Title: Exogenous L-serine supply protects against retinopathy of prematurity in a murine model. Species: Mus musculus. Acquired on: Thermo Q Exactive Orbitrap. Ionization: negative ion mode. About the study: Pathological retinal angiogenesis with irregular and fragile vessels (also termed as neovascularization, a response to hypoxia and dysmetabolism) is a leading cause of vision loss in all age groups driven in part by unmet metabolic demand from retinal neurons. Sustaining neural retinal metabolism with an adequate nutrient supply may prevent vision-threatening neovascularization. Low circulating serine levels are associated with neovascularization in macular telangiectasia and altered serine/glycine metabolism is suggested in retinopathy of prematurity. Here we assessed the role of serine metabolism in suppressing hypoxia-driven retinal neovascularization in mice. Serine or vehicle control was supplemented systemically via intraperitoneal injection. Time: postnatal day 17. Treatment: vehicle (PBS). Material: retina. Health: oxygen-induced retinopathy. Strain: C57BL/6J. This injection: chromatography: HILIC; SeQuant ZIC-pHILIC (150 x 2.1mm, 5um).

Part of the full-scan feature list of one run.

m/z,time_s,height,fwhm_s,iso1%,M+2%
107.0552,131,4.6e4,18,-,-
94.9960,131,2.6e4,51,-,-
83.0376,131,1.5e4,25,-,-
135.9436,131,1.4e4,8,-,-
185.0648,131,1.4e4,24,-,-
201.0516,131,1.2e4,11,-,-
214.8315,132,1.4e4,28,-,-
271.0938,132,1.4e4,29,-,-
185.0567,134,1.8e4,51,-,-
254.1035,134,1.6e4,55,-,-
276.0991,134,1.3e4,20,-,-
166.0970,134,1.2e4,29,-,-
134.0456,135,2.2e4,12,-,-
233.9833,135,1.2e4,27,-,-
204.9990,136,3.5e4,71,-,-
191.0753,136,1.5e4,26,-,-
233.9230,136,1.4e4,41,-,-
235.0725,138,1.5e4,51,-,-
121.0029,139,2.0e4,21,-,-
144.0188,139,1.6e4,28,-,-
221.8683,139,1.5e4,25,-,-
284.1254,139,1.5e4,22,-,-
69.9169,139,1.5e4,22,-,-
168.0400,139,1.4e4,17,-,-
91.0125,139,1.3e4,21,-,-
145.0141,139,1.2e4,22,-,-
263.1038,139,1.1e4,13,-,-
188.0644,140,1.4e4,37,-,-
84.7076,140,1.2e4,12,-,-
107.0151,143,3.6e4,30,-,-
121.0124,143,2.7e4,155,-,-
221.1030,144,1.3e4,18,-,-
183.0298,144,1.2e4,12,-,-
115.9382,144,1.2e4,18,-,-
106.0589,147,8.0e4,9,-,-
135.9437,147,1.5e4,16,-,-
103.0387,147,1.4e4,36,-,-
83.0374,147,1.4e4,26,-,-
191.0753,148,1.5e4,17,-,-
121.0281,148,1.2e4,25,-,-
94.0034,149,4.2e4,5,-,-
97.0030,149,3.0e4,7,-,-
153.0290,149,3.0e4,8,-,-
93.0194,149,2.5e4,9,-,-
141.0291,149,2.3e4,10,-,-
204.0512,149,2.2e4,25,-,-
85.0031,149,2.0e4,13,-,-
162.0406,149,1.9e4,54,-,-
151.0245,149,1.9e4,8,-,-
192.0511,149,1.6e4,13,-,-
109.0029,149,1.6e4,16,-,-
163.0498,149,1.5e4,9,-,-
143.0811,149,1.2e4,18,-,-
114.0183,151,3.7e4,11,-,-
149.0342,151,2.6e4,13,-,-
180.0399,151,2.4e4,7,-,-
128.0339,151,1.7e4,8,-,-
256.9599,151,1.5e4,9,-,-
125.0454,151,1.3e4,12,-,-
132.0306,151,1.2e4,40,-,-
107.0553,152,3.0e4,11,-,-
94.9629,152,1.8e4,30,-,-
311.2944,152,1.3e4,16,-,-
100.9843,152,1.3e4,13,-,-
112.9841,152,1.2e4,16,-,-
83.0431,152,1.1e4,20,-,-
299.1477,153,1.3e4,32,-,-
143.0471,153,1.2e4,17,-,-
178.9823,153,1.2e4,13,-,-
153.0766,155,1.2e4,22,-,-
178.0800,155,1.2e4,11,-,-
141.0191,156,1.4e4,8,-,-
866.5034,159,2.3e4,5,-,-
217.0911,159,1.2e4,21,-,-
747.5164,161,7.2e4,11,-,-
438.7441,161,5.0e4,6,-,-
194.8672,161,4.5e4,37,-,-
196.8654,161,3.5e4,83,-,-
835.5089,163,9.0e4,15,-,-
886.5520,163,8.8e4,13,-,-
883.5312,163,8.8e4,6,50,-
176.0815,163,8.2e4,4,-,-
69.0081,163,7.0e4,39,-,-
84.0272,163,6.3e4,4,-,-
894.5853,163,5.7e4,4,-,-
865.5018,163,5.3e4,8,-,-
176.0927,163,3.8e4,58,-,-
197.9657,163,3.1e4,136,-,-
938.5522,164,7.1e4,19,-,-
468.2270,164,6.2e4,14,-,-
882.5261,164,6.1e4,8,-,-
67.0289,165,8.1e4,17,-,-
263.9522,167,1.1e5,9,-,-
69.9172,167,1.1e5,11,-,-
78.3840,167,9.1e4,8,-,-
69.9178,167,8.0e4,12,-,-
264.8337,167,7.6e4,13,-,-
78.3861,167,7.1e4,13,-,-
82.9815,167,7.1e4,12,-,-
134.0430,167,7.0e4,17,-,-
